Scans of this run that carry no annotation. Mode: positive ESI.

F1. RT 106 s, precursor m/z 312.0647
289.0478 100
245.0582 67
227.0473 36
243.0421 33
271.0365 32
261.0528 20
102.0917 12
200.9957 10
304.7845 8
219.0066 7
304.8188 7
199.0527 6
304.7500 5
289.0807 5
213.0315 5
304.9026 5
304.8768 4
153.1015 4
244.0578 4

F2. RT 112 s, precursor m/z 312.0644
289.0479 100
245.0581 69
227.0475 30
243.0424 29
271.0374 28
261.0526 17
204.9906 6
304.8613 5
153.1021 4
186.9797 4
136.0616 4

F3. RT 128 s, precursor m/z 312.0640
289.0479 100
245.0583 74
227.0475 33
243.0426 27
271.0371 24
261.0525 19
241.0265 9
204.9903 7
186.9796 5
173.0005 4
200.9956 4

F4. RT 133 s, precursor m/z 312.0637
289.0479 100
245.0582 66
227.0474 29
243.0424 27
271.0370 24
261.0529 14
241.0266 11
200.9955 5
156.9695 4

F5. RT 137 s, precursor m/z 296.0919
84.9602 100
273.0757 92
164.0901 71
163.0865 54
291.0860 45
245.0808 40
263.0912 22
168.0971 18
167.0931 16
227.0706 12
102.9707 10
273.0166 8
229.0271 8
161.1072 6
162.1110 6
90.9773 5
140.1016 4
139.0981 4
255.0666 4

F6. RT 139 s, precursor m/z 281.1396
147.0916 100
148.0952 51
149.0990 42
281.1402 10

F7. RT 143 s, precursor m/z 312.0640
289.0477 100
245.0582 68
271.0370 28
227.0473 27
243.0420 27
261.0544 10
241.0265 9

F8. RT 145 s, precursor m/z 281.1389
147.0915 100
148.0952 56
149.0989 40
281.1393 10

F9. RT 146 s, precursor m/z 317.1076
249.1207 100
90.9771 31
271.1022 20
161.1074 5

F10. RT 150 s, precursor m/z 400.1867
249.1206 100
174.0525 40
122.0714 16

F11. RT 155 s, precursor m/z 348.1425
197.1285 100
348.1414 87
152.0705 77
135.0440 27
98.9845 26
107.0493 15
304.7505 8
176.9889 7
283.8750 6
169.1331 5
304.7224 5
304.7794 4
261.0168 4
255.8789 4
253.8801 4

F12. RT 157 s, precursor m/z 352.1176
283.0962 100
311.0913 68
265.0859 60
329.1015 46
220.1160 38
219.1128 19
301.1057 14
284.1058 9
293.0802 9
334.2360 7
255.0295 6
304.8585 5
136.0616 5
90.9771 5
304.8311 5
306.0867 4
84.9600 4

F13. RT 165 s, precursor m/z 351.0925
90.9771 100
283.1049 87
305.0868 78
219.1125 29
199.0451 20

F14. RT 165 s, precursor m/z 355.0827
253.9982 100
272.0088 17
314.0556 14
296.0453 14
210.0085 11
332.0662 9
226.0031 7
90.9772 5
228.0185 5

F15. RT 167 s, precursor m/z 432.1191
124.0870 100
110.0715 57
123.0792 41
432.1187 14
282.1140 6

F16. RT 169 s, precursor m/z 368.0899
327.0632 100
345.0741 97
301.0843 64
283.0737 57
299.0679 49
297.0528 13
281.0566 10
317.0772 8
240.9906 5
257.0219 5
304.0660 5
185.0008 5
224.9957 5
209.1284 4
243.0061 4

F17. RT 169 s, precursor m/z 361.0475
333.0531 100
124.0873 15
170.0685 12
361.0489 11
110.0714 11
209.0011 8
123.0793 8
338.0743 5
269.9941 5
315.0442 4

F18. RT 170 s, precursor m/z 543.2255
90.9771 100
283.1048 43
317.0936 19
249.1210 18
335.1180 7
304.8301 6
253.0927 5
515.2448 5
317.0419 4
335.0495 4

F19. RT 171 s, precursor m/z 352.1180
329.1015 100
301.1066 62
84.9602 46
347.1120 27
311.0908 25
283.0963 18
319.1175 18
136.0617 11
288.0942 6
102.9706 5
352.1229 4
265.0868 4

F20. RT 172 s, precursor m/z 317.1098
90.9771 100
249.1206 12
253.0941 7
152.0706 6

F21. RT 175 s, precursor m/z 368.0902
327.0634 100
345.0739 71
299.0684 68
301.0842 51
283.0735 38
297.0526 11
281.0578 9
317.0788 8
257.0219 6
240.9905 5
185.0007 5
211.0164 5

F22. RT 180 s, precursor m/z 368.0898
327.0633 100
299.0682 76
345.0737 60
301.0843 38
283.0735 34
304.0665 14
281.0573 12
297.0531 9
317.0791 9
303.0651 7
286.0552 6
211.0159 5
257.0230 4
240.9899 4

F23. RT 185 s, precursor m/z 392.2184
392.2178 100
295.1650 51
235.1438 18
283.1052 15
277.1543 13
90.9771 10
305.0870 8
239.1024 5
351.0174 4
149.0233 3
140.0708 3
123.1170 3
166.1225 3
349.0981 3
213.1026 2
136.1121 2
182.0815 2
183.0918 2

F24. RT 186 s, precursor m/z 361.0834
124.0869 100
110.0715 66
123.0792 44
333.0526 6
282.1140 5
361.0807 5

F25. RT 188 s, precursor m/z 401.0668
378.0506 100
314.0344 96
360.0401 73
332.0463 36
316.0138 28
318.0292 27
286.0391 24
350.0556 21
304.0503 12
289.0263 10
288.0195 9
240.9902 9
258.0449 8
179.9868 8
304.0141 7
165.9708 7
401.0677 7
276.0554 7
268.9855 6
317.0206 6
271.0317 6
239.9827 6
276.0191 4
285.0340 4
291.0441 4

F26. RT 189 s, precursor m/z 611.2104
283.1050 100
305.0869 67
90.9771 34
351.0915 7
351.0183 6

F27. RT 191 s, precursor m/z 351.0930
283.1049 100
90.9771 60
305.0870 48
310.0568 16
282.0606 5

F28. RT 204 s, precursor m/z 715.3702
313.1067 100
331.1172 32
505.2331 18
84.9602 13
285.1117 11
295.0954 10
303.1224 5

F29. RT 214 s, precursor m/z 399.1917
147.0915 100
279.1337 20
121.0649 19
399.1922 5

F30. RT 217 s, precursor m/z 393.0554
281.1065 100
314.0862 60
253.1114 53
110.0715 20
311.0686 19
329.0768 18
267.1097 15
267.0784 11
285.0888 10
149.0710 10
375.1970 8
122.0713 8
304.8084 7
123.0789 7
304.7805 6
352.1266 5
137.0824 5
167.0923 5
304.8362 4
261.1584 4

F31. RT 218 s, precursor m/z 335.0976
267.1101 100
289.0919 44
90.9757 36
294.0259 20
157.0294 7
257.1642 5
198.0371 5

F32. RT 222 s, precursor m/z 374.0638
98.9846 100
333.1567 37
174.9921 28
252.9970 18
176.9895 15
329.0038 11
251.1649 9
251.0008 8
242.0661 8
184.1118 6
212.1071 6
169.1219 6
356.1734 5
306.1204 5
197.1076 5
305.0134 4

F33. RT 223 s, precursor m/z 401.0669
268.9852 100
224.9955 57
286.0397 18
249.0446 15
314.0350 13
240.9903 12
231.0338 8
157.9897 6

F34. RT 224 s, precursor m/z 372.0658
98.9846 100
174.9923 44
251.0000 25
240.0701 25
239.0671 12
327.0081 9
160.0977 4
158.0599 4

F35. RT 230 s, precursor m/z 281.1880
174.0912 100
161.1072 22
240.0821 17
246.1486 14
228.1381 14
264.1591 12
121.0649 6

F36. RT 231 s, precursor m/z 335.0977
267.1101 100
90.9771 84
289.0919 38

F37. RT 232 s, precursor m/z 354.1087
331.0948 100
287.1049 59
286.1411 57
313.0838 35
285.0893 28
269.0941 27
101.0602 26
303.0982 11
195.1493 10
283.0736 8
243.0423 5
90.9771 5
194.1172 4

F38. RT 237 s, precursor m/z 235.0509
235.0510 100
142.0296 80
207.0915 11
206.0836 7
101.0600 5

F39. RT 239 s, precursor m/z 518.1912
235.0510 100
142.0297 20
193.0494 9
149.0231 7
89.0602 6
281.1009 4
306.1195 4

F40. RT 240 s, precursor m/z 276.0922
276.0910 100
235.0508 70
248.0961 51
142.0296 22
87.0445 7
186.0910 7
231.0691 3

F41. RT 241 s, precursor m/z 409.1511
409.1462 100
340.0964 54
368.0913 18
358.1071 15
322.0851 8
173.0784 5
257.1282 4
386.1020 3
147.0916 3
306.2426 2
129.0520 2

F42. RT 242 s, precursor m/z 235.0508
235.0510 100
142.0296 80
101.0600 13
207.0914 4

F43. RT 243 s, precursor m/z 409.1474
409.1462 100
340.0965 36
368.0912 13
358.1070 10
173.0784 5
322.0852 5
257.1278 4
386.1013 2
147.0915 2
321.0937 2
196.1333 2

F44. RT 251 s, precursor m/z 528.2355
243.0875 100
130.0652 32
286.1547 11
172.0870 4

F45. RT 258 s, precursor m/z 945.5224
945.5225 100
493.2613 34
551.3056 15
304.7416 14
435.2224 13
304.7698 13
304.7974 9
533.2921 9
91.9220 8
311.3792 6
225.7630 6

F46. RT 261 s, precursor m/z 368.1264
345.1104 100
301.1208 49
327.0996 34
299.1047 24
283.1104 20
101.0602 12
209.1650 10
213.0325 8
256.1070 8
368.1240 6
110.0601 6
245.0588 5
243.0425 5
297.0904 5
186.0207 4

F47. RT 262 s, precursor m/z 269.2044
226.1462 100
163.0387 17
228.1784 14
211.1227 13
269.2004 10
86.0969 6
233.1650 4

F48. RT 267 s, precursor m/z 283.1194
199.0642 100
198.0605 68
283.1199 40
265.1103 25
248.0840 9
197.0679 9
196.0644 4

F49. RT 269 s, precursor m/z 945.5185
945.5204 100
551.3042 47
493.2619 46
475.2500 21
304.7628 12
304.7348 11
304.7892 9
435.2159 8
609.3467 8
868.5852 7
417.2110 7
292.7788 7
346.2295 6
312.8142 6
745.8582 6
137.9725 6

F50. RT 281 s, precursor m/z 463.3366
358.2546 100
463.3333 48
175.1116 12
375.1910 10
161.0959 6
287.1390 5
446.1929 5
259.1436 4

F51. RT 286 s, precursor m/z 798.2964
798.2956 100
149.0233 48
193.0495 43
89.0601 21
116.1072 7
281.1012 7
237.0754 6
133.0858 4
308.1492 4
264.1235 3
177.0551 2
133.0282 2

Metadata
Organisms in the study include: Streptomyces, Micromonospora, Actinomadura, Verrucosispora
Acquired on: Q Exactive
Medium: medium A1
Strain: PTE-023
Material: bacterial culture crude extract
Extract: ethyl acetate
Method: Q Exactive, C18, positive mode
Time: 7 days
Study: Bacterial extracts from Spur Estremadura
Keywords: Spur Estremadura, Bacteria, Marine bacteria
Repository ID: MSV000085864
